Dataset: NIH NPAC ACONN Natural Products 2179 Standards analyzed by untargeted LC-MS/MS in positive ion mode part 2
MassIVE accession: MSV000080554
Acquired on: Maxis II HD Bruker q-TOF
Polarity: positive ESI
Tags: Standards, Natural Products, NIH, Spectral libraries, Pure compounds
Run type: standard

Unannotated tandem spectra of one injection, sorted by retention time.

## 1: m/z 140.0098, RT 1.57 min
76.0093(12);78.9941(10);79.0205(9);84.9980(8);92.9819(13);97.0074(100);99.0052(51);101.9935(10);104.9576(12);106.9905(9);116.9664(10);117.0163(10);118.0166(13);124.9643(10);124.9998(14);126.9565(5);129.9650(7)

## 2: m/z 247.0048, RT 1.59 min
79.0209(3);80.9929(3);90.9048(7);99.0034(12);108.9129(5);109.9736(4);116.9627(3);125.0016(20);140.9977(23);143.0113(47);143.9835(40);144.9807(6);153.8949(20);158.9801(4);159.0076(100);168.9172(24);168.9915(31);171.9036(40);172.9028(5);177.0174(4);186.9293(44);187.0002(46);189.9156(16);227.9548(3)

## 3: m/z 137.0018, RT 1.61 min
69.9853(3);76.9973(6);77.9855(15);78.9702(4);86.0023(26);86.0434(3);86.9929(69);87.0260(5);87.9894(3);90.9488(4);95.0090(100);95.0447(4);95.9976(54);97.0009(9);97.0991(4);99.0046(6);102.1337(5);102.9588(7);104.0146(36);116.0073(11);116.9899(4);125.0091(9)

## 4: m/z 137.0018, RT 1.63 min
76.9955(10);77.9873(17);78.0164(4);78.9949(6);86.0042(13);86.0969(6);86.9915(79);87.9982(10);95.0092(100);95.9971(48);97.0005(9);98.9698(8);99.0054(10);104.0159(60);106.9888(4);108.9925(3);116.0056(11);126.9718(3)

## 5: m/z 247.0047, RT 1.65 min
79.0201(4);90.9034(28);93.9838(4);97.0079(5);108.9173(5);110.9796(7);125.0030(48);125.9719(9);126.9242(8);130.9699(4);140.9961(29);143.0133(66);143.9821(34);153.8587(4);153.8958(18);159.0084(100);161.0189(4);168.9174(36);168.9906(33);170.1150(4);171.9058(41);171.9737(5);184.9193(4);185.0033(12);186.9287(91);187.0026(67);189.9169(23);204.9406(6)

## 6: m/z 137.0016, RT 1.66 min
71.9871(3);74.0129(5);77.9860(23);86.0021(30);86.9937(95);87.9279(8);95.0086(100);95.9981(52);99.0067(6);102.9538(6);104.0133(50);107.0014(6);107.9964(4);116.0064(11);117.9987(4);125.0111(17)

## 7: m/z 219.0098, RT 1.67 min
72.9363(3);90.9773(3);92.0477(3);96.9935(3);97.0083(13);99.0070(9);110.9855(4);122.9752(3);125.9724(7);140.9962(23);143.9850(48);159.0079(100);161.0045(6);161.9917(4);163.9855(3);177.0115(3);177.9678(4);199.9997(3);201.0020(6)

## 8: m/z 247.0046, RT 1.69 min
79.0212(7);83.0604(4);90.9032(9);91.0690(6);97.0051(11);98.9864(4);108.9140(16);109.0163(4);125.0009(25);125.9724(7);127.9905(3);140.9963(13);143.0116(52);143.9846(41);153.8938(23);159.0079(100);168.9171(29);168.9919(28);169.9162(4);171.9046(27);171.9974(5);173.0554(3);176.9709(4);177.0722(4);186.9293(67);187.0027(63);189.9162(20)

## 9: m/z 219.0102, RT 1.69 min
91.0528(4);97.0085(7);99.0021(9);122.9462(5);122.9650(3);125.9777(5);134.9572(5);135.9458(4);138.9680(4);140.9969(23);141.9740(5);142.9717(6);143.9839(34);144.9734(5);159.0061(100);161.9902(6);189.0329(4);196.9597(6);203.9884(3);219.0116(12)

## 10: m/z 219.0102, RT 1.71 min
78.9974(7);92.9740(4);99.0042(5);119.9361(4);125.9743(7);127.0025(4);140.9973(22);143.9842(26);158.9531(13);159.0085(100);193.0635(3);219.0110(14)

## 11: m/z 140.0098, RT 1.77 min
78.9563(9);78.9956(29);79.0178(9);83.0067(15);88.9963(8);91.9812(13);92.9799(21);97.0071(69);99.0014(100);101.9995(23);106.9918(19);109.9795(16);110.9827(11);115.0177(14);117.0178(33);118.9962(18);122.9704(24);122.9886(16);124.9535(24);124.9966(27);137.0214(13)

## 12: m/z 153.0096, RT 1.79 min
74.9288(4);78.9964(34);88.9614(4);88.9921(8);90.9500(5);90.9801(4);95.0029(5);97.0082(100);100.0008(5);101.0130(6);104.9549(6);104.9959(31);105.9660(7);106.9769(13);108.9899(13);109.0111(16);110.0217(24);111.0170(11);118.0156(5);118.0455(4);119.0125(5);122.9531(4);122.9694(18);138.9990(8);140.9801(54);141.0165(29);141.9846(7);142.9934(5)

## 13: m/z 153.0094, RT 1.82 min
74.9307(4);78.9964(16);79.0200(9);90.9780(6);92.9957(9);97.0070(100);101.0138(29);104.9601(7);104.9932(14);106.9884(3);108.9871(8);109.0118(12);109.1205(4);110.0202(14);115.0205(6);118.0166(17);122.9691(15);123.0079(25);123.9773(6);124.9831(4);125.0037(6);138.9639(5);139.0016(6);140.9799(27);141.0182(15);141.9872(17);142.9973(6);144.1815(5)

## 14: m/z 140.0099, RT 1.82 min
76.9621(25);78.9934(35);80.9894(25);88.9925(27);89.9876(11);93.9829(6);96.9752(10);97.0062(100);99.0048(64);106.9558(5);106.9921(19);107.9625(10);108.9710(23);122.9473(12);124.9658(47);126.9605(11);129.9677(13);131.9892(13)

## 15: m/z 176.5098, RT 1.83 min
76.9986(5);77.9871(4);86.0032(31);86.9929(9);95.0089(100);96.0001(11);97.0028(3);104.0143(49);105.0115(5);107.0011(3);116.0064(28);116.9999(3);125.0104(11);146.0076(15)

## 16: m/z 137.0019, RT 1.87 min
76.9979(3);77.9879(48);78.0144(3);78.9898(5);86.0041(25);86.9929(93);87.9929(4);89.9872(5);95.0088(100);95.9990(63);97.0022(8);98.9866(4);101.9949(7);104.0131(27);116.0067(14);125.0118(4)

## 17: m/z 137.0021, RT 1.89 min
69.9838(4);70.9809(6);76.9958(4);77.9633(5);77.9862(21);79.0193(4);86.0056(28);86.9922(76);87.9980(10);95.0090(100);95.0797(11);95.9985(95);97.0089(4);97.9964(4);100.9761(4);102.9328(3);102.9537(9);104.0136(80);116.0063(19);116.9958(10)

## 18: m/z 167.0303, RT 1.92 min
72.9378(16);78.0144(11);81.0431(13);87.0246(14);90.9472(39);91.8728(17);91.9847(25);95.0145(13);97.0061(24);100.0005(100);100.9414(12);101.9981(75);102.9708(10);104.0146(29);108.0155(21);109.0078(50);110.0095(11);116.0077(37);116.9091(14);117.0038(15);117.9714(13);134.9216(14);134.9560(17);138.0170(23);138.9995(13);151.9949(17);153.9593(10);157.0052(10)

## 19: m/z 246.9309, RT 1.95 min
90.9030(27);93.9830(4);97.0117(7);108.9118(9);109.9796(7);125.0024(30);125.9705(4);126.9230(10);127.9879(8);140.9960(16);143.0117(62);143.9833(57);144.0812(4);153.8932(39);156.0789(7);159.0076(100);159.1212(4);168.9182(24);168.9919(31);169.9937(4);171.9037(65);172.9076(5);186.9280(47);186.9743(4);187.0023(43);188.0051(6);189.9152(10);204.9358(4)

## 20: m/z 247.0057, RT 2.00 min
79.0204(4);87.9047(3);90.9034(27);115.0140(3);124.0821(5);125.0009(20);125.9690(5);127.9884(6);140.9965(10);142.9906(6);143.0121(47);143.9826(22);144.0212(4);153.8939(33);154.9408(3);155.8918(5);157.0118(5);159.0069(100);168.9183(39);168.9918(37);171.9046(39);171.9564(3);186.9281(81);187.0022(55);188.9179(3);189.9143(22)

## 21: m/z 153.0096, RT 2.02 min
78.9736(5);78.9948(24);79.0219(6);87.9061(3);90.9793(14);93.0142(4);97.0071(100);101.0137(23);101.1181(5);104.9596(3);104.9970(9);106.9733(3);108.9919(11);109.0117(14);110.0177(15);118.0145(9);119.0100(4);123.0074(6);123.9783(5);132.0151(7);135.9499(3);136.9868(4);139.0002(8);140.9801(10);141.0159(19);141.9859(10)

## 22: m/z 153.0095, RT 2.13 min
74.9276(4);78.9965(46);79.0196(5);94.9643(5);97.0070(100);99.0157(6);101.0123(20);104.9601(18);104.9945(19);107.9474(5);108.9573(4);108.9874(23);109.0131(12);110.0208(26);116.9995(6);118.0170(31);120.9910(7);122.9702(9);123.0089(35);124.9854(5);126.9987(8);132.0150(5);139.0042(25);140.9813(19);141.0174(36);141.9846(13);142.9934(8);150.9626(6)

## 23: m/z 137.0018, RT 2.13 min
77.9870(15);86.0033(25);86.9921(56);87.9764(8);87.9948(9);95.0091(100);95.9290(4);95.9993(51);96.0569(4);97.0032(12);104.0138(22);107.9899(7);116.0068(16);116.9950(5);125.0095(6);134.9189(4);134.9823(3)

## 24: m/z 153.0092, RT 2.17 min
72.9316(7);78.9954(37);79.0185(23);88.9613(5);88.9918(18);90.9427(5);92.0082(9);97.0071(100);100.0068(6);101.0145(23);101.1134(10);104.9590(12);104.9948(21);105.9695(7);106.9865(6);109.0021(7);110.0180(38);115.0209(9);118.0158(23);122.9646(12);123.0086(36);124.0075(6);125.0023(5);137.0240(6);139.0014(26);140.9794(40);141.0146(73);141.9868(20)

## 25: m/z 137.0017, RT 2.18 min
69.9789(3);74.9854(3);77.9856(16);86.0031(35);86.9922(61);87.9275(8);87.9954(9);95.0092(100);95.9990(55);96.0700(3);97.0026(8);98.0057(7);99.0077(4);104.0149(60);105.0156(3);107.9920(6);108.9953(4);109.9892(7);116.0043(14);116.1232(3);122.0283(3);124.9858(6);125.0090(17);129.0094(4)

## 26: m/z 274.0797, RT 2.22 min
85.0298(33);98.9740(100);108.9573(17);110.9742(26);115.9796(19);116.9863(73);118.9218(29);128.9863(19);136.9345(43);143.0011(21);146.9958(20);151.9572(17);152.9864(23);153.0065(17);157.0115(39);158.9963(25);161.0276(17);171.0502(77);177.0135(17);179.0405(31);197.0481(64);213.9540(20);215.0388(18);219.0177(38);235.0727(40);237.0275(60);249.0533(17);255.0369(20)

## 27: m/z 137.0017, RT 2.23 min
69.9837(4);71.0073(4);74.9766(7);76.9594(4);76.9996(4);77.9874(21);86.0027(40);86.1191(4);86.9926(64);95.0095(100);95.0490(4);95.0732(5);95.9982(74);97.0052(30);100.9838(5);102.9685(3);104.0128(47);104.9980(5);106.9983(5);109.0355(4);109.9854(4);116.0077(36);118.9940(4);125.0126(6);129.0048(4);132.9782(5);134.9209(4);134.9419(8)

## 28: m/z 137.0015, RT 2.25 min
74.0135(5);76.9983(10);77.9893(17);78.9827(5);80.0101(11);86.0031(21);86.8826(4);86.9924(80);87.9286(9);87.9928(8);95.0090(100);95.9984(96);97.0029(13);98.9918(4);102.0183(3);104.0149(37);107.0814(4);116.0066(7);119.0106(4);120.9601(5);125.0110(12)

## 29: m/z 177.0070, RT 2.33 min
74.9748(4);76.9986(11);77.9894(11);86.0032(29);86.9958(14);87.9988(4);95.0091(100);96.0048(34);97.0045(11);104.0144(59);105.0131(19);106.0097(5);107.0002(5);108.9970(4);116.0049(28);117.0045(22);118.0002(14);125.0111(12);126.0098(6);146.0079(11);147.0050(14)

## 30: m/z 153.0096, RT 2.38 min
78.9964(51);87.9194(11);88.9913(13);90.9489(7);90.9813(21);92.0081(5);97.0072(100);101.0128(27);104.9948(16);105.9878(6);106.9737(12);108.9896(9);109.0120(13);110.0190(25);118.0169(10);122.9689(12);123.0103(34);124.9866(12);127.0010(16);132.0169(5);135.0141(8);138.9948(9);140.9529(5);140.9793(34);141.0154(33);141.9872(16);142.9849(6);150.9639(7)
